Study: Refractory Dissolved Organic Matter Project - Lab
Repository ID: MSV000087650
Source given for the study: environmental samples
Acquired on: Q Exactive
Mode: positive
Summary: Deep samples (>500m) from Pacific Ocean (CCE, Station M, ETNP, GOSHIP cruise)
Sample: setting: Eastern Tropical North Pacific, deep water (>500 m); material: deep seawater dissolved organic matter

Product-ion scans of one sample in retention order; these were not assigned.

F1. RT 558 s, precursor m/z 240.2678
58.0647|4
240.2679|100

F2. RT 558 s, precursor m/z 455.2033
353.1750|4
377.2140|5
381.1692|5
381.2091|5
395.1850|5
395.2231|7
405.2062|4
423.2180|5
437.2341|4
455.2056|100

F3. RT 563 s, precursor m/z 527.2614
159.0815|2
199.1113|3
231.1006|2
273.1091|3
297.1507|2
305.1763|2
379.1503|2
495.2409|4
514.0752|2
527.2666|100

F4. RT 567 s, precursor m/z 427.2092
293.1537|4
307.1682|3
335.1638|4
335.2009|4
339.1952|3
353.2126|4
367.2266|5
383.2200|4
395.1834|4
427.2077|100

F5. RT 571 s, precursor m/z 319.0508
245.1534|3
245.1907|2
259.1313|2
259.1697|3
277.1582|2
283.1691|2
287.1644|3
291.1372|2
291.1749|3
319.0497|100

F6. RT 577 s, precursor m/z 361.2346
119.0853|1
255.1372|1
269.1547|1
283.1697|1
287.1653|1
301.1808|1
325.1783|1
329.1738|1
329.2118|1
361.2346|100

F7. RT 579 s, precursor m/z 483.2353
133.1005|2
365.2127|2
409.1993|3
437.2264|2
445.1797|15
447.2069|4
465.2176|2
471.1087|2
479.9999|5
483.2298|100

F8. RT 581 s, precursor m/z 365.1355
243.0990|8
291.1375|2
291.1716|1
305.1548|4
305.1905|2
333.1498|2
337.1804|2
347.1999|1
360.0013|2
365.1371|100

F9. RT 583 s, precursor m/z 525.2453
176.8336|3
179.0710|3
187.1112|3
407.1368|3
481.2543|6
489.2318|7
492.0218|3
493.2669|5
504.0038|4
525.2516|100

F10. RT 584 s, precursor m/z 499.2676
133.1012|47
145.1003|44
347.1632|43
379.2296|56
417.2053|56
421.2436|56
449.2307|49
455.2799|100
463.2078|90
484.0309|61

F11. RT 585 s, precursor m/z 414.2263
107.1385|3
126.0179|3
243.1639|3
354.2115|6
382.2072|4
399.0237|5
401.0379|11
402.0383|5
407.9987|9
414.2305|100

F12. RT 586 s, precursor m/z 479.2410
152.0237|2
325.7539|2
361.2619|2
365.1754|2
435.2523|3
441.2241|4
443.2400|6
462.0471|4
466.0775|5
479.2373|100

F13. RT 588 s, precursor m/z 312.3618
252.1451|1
280.1410|1
312.3612|100

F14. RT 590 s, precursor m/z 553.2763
177.8574|3
223.7938|3
227.1991|17
381.2369|4
496.6064|3
507.6673|3
515.2602|3
517.2603|8
541.2871|4
553.2814|100

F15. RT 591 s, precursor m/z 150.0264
122.0313|3
140.0571|1
150.0269|100

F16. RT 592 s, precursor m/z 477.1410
53.0247|40
53.0271|39
280.7051|25
337.3476|23
355.2006|26
417.2480|25
441.2229|100
456.0019|36
457.0040|24
464.0627|39

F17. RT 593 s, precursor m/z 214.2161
52.0610|2
55.8898|2
137.0814|2
141.0004|14
158.0265|12
172.0595|2
191.1128|2
208.8827|7
211.0537|9
214.2159|100

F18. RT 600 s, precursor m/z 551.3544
81.0484|2
187.0730|2
187.2345|2
199.0640|2
244.7383|2
417.7739|2
422.0889|2
473.1959|2
476.7570|2
551.3594|100

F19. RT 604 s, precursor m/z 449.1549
133.0640|19
383.0976|15
403.1218|30
408.1314|16
421.1328|100
426.1387|83
431.9985|15
433.0029|12
434.0119|9
444.1488|62

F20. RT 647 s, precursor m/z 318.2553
65.0473|51
87.8615|47
97.0746|44
107.1030|47
163.1223|44
214.0271|42
236.9667|46
282.2792|100
315.7344|50

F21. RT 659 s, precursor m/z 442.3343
82.0387|19
110.9702|23
111.8951|22
308.2945|81
427.0552|43
428.6683|21
429.0728|36
430.0746|22
431.9998|100
433.0059|66

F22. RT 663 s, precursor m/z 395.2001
52.9910|1
85.0279|1
149.9926|1
197.0996|2
311.1413|4
338.1292|4
339.1371|35
383.9979|12
385.0031|4
395.1995|100

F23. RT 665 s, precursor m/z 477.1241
53.0138|3
217.0635|2
235.0746|100
236.0777|3
237.0808|2
249.1268|2
291.1371|55
293.1440|1
379.0504|2
477.1232|71

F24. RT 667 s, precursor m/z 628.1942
59.0734|95
72.9578|90
89.0597|100
245.1347|87
316.2452|95
346.0419|89
363.9660|94
441.4868|97
558.2787|96
618.5787|91

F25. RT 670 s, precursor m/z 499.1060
70.8798|2
85.9541|2
316.9720|2
339.1379|3
371.1620|2
395.2020|4
442.0403|5
443.0425|8
480.0018|2
499.1052|100

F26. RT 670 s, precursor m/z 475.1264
196.9961|6
235.0745|100
274.0993|10
289.1212|100
291.1371|70
419.0439|33
456.0037|4
460.0202|5
460.0767|14
475.1265|86

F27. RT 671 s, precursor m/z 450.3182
85.1025|4
87.0400|7
87.0453|23
101.0609|5
358.3072|20
360.3224|99
376.3177|3
404.3122|8
434.9592|4
450.3153|100

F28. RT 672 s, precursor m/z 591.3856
111.1151|3
131.0489|5
181.0832|5
349.1612|24
411.3133|8
433.2927|20
439.3411|15
461.3224|40
572.0554|3
591.3870|100

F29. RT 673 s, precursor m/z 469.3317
155.1426|4
315.1554|7
329.1352|3
329.1721|4
375.3221|83
376.3238|2
391.3175|3
405.3326|98
406.3384|2
469.3381|100

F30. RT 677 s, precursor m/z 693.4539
59.0403|5
189.1132|8
211.0932|29
227.1286|14
437.2124|40
440.8690|6
483.3708|14
505.3486|77
630.5706|5
693.4565|100

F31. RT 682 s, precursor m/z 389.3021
81.9304|1
99.1043|2
129.9273|2
182.8375|1
184.0343|1
218.9432|1
264.8655|1
368.7720|2
384.0028|3
389.3005|100

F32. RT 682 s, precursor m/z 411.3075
81.9398|4
112.0022|3
143.0657|3
282.2793|8
298.3499|3
299.1658|6
395.8690|3
398.2867|3
407.9980|3
411.3096|100

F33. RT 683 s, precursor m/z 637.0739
68.9043|5
70.0649|5
91.0021|6
305.8025|6
375.9739|5
380.6763|6
445.0774|23
447.0754|20
501.1406|94
503.1384|100

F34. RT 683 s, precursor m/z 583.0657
323.0033|9
341.0164|100
343.0146|91
397.0797|20
399.0772|20
423.2321|12
484.7432|6
497.2816|15
564.0087|8
583.0656|54

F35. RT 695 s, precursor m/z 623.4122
124.9545|6
199.0941|8
313.1659|7
367.1719|58
371.1646|8
425.3315|6
439.3423|12
447.3069|31
493.3480|66
623.4117|100

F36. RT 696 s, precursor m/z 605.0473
55.9041|4
337.1213|17
371.1620|9
417.0865|7
419.0810|8
444.0737|5
445.0782|61
447.0764|62
501.1402|100
503.1388|89

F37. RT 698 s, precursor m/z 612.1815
91.0569|44
167.0548|28
239.0942|52
241.0912|26
285.0084|20
299.0609|35
301.0585|32
355.0689|57
356.0696|37
357.0669|100

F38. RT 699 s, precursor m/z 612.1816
91.0569|40
167.0549|28
239.0942|55
241.0911|24
285.0086|21
299.0608|36
301.0582|32
355.0689|61
356.0694|39
357.0669|100

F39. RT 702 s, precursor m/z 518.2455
94.0712|4
122.0051|5
202.1359|4
282.2332|4
312.1100|5
336.3248|11
368.3516|17
376.3173|100
390.3330|58
496.4952|4

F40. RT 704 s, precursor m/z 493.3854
62.0109|3
68.0348|3
130.1197|3
135.0434|5
225.1108|5
366.7511|3
433.3628|24
439.0744|3
478.8717|3
493.3861|100

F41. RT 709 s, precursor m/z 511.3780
125.8782|5
129.0334|8
131.9709|5
142.0746|5
228.1055|5
375.3217|74
385.1758|30
405.3321|100
455.3174|27
483.2949|5

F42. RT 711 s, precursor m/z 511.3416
62.9942|4
66.9505|4
99.0503|5
110.8781|4
251.1604|5
385.1772|27
402.1423|5
435.7683|5
483.2085|5
511.3442|100

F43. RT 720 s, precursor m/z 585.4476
65.0491|5
144.1052|3
266.9021|3
281.9423|3
343.0147|18
399.0786|6
453.8797|4
467.8176|3
529.3877|6
585.4500|100

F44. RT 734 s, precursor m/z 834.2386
167.0550|64
225.0424|30
239.0945|90
299.0612|100
300.0626|40
301.0594|44
355.0693|86
356.0692|36
357.0675|60
359.0276|47

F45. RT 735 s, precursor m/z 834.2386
167.0548|66
225.0416|29
239.0941|89
299.0608|100
300.0605|37
301.0582|41
355.0687|64
356.0692|33
357.0666|50
359.0267|44

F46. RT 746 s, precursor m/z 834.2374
167.0548|51
239.0940|72
299.0604|100
300.0606|28
301.0585|37
355.0691|65
356.0701|31
357.0666|52
359.0268|38
361.0253|30

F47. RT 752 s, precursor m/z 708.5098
55.0295|5
227.1994|2
439.2017|11
495.2643|100
551.3265|77
607.3879|20
625.8856|1
663.4495|2

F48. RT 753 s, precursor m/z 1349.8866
161.0679|7
212.8345|6
224.0918|5
261.1356|5
310.0146|5
639.6057|7
685.4346|56
686.4362|100
687.4378|56
1074.5481|5

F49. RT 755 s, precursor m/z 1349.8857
80.0910|3
252.8031|3
345.1494|3
470.4493|3
506.5381|3
678.5087|3
685.4334|59
686.4360|100
687.4379|48
794.1777|3

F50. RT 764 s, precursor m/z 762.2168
91.0569|39
167.0546|64
239.0946|34
241.0915|32
299.0605|64
300.0610|49
301.0584|100
360.0282|35
361.0249|66
362.0255|30

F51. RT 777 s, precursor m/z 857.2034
100.9622|2
124.0998|2
130.0600|3
150.9815|2
203.8266|4
276.7928|2
410.3297|2
529.0139|2
777.4155|3
857.2005|100

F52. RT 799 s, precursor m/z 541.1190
90.9761|4
191.0750|3
231.2853|2
256.2624|7
284.2872|3
337.1394|7
368.0192|3
406.1915|4
409.3546|2
541.1181|100

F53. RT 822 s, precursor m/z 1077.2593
89.0847|100
360.0464|72
407.7567|68
504.1403|71
540.3998|64
674.3491|66
766.7899|66
960.1826|74
1030.2440|63
1043.9833|99

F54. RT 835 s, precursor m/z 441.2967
78.9566|9
90.9757|10
97.1353|8
108.1433|10
124.8895|11
197.8298|10
211.7557|10
315.1205|15
315.1555|100
411.6663|10

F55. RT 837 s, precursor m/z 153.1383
70.9419|3
88.9519|5
106.9626|4
111.9677|38
117.9559|4
129.9783|56
130.0161|24
147.9746|10
148.0265|5
153.1379|100

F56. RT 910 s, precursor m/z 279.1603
83.0781|15
122.0173|16
149.0225|100
167.0336|17
173.0947|22
205.0857|17
219.1356|14
233.1166|33
261.1116|14
279.1605|36

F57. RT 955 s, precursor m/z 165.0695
66.0263|1
109.0639|1
109.1005|1
119.0846|1
123.0793|1
137.0589|2
137.0961|2
147.0434|1
147.0797|2
165.0692|100

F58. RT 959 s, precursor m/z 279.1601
149.0229|100
167.0322|37
191.1044|25
205.0837|33
205.1213|26
215.1067|27
219.0989|29
233.1160|49
261.1115|32
279.1638|27
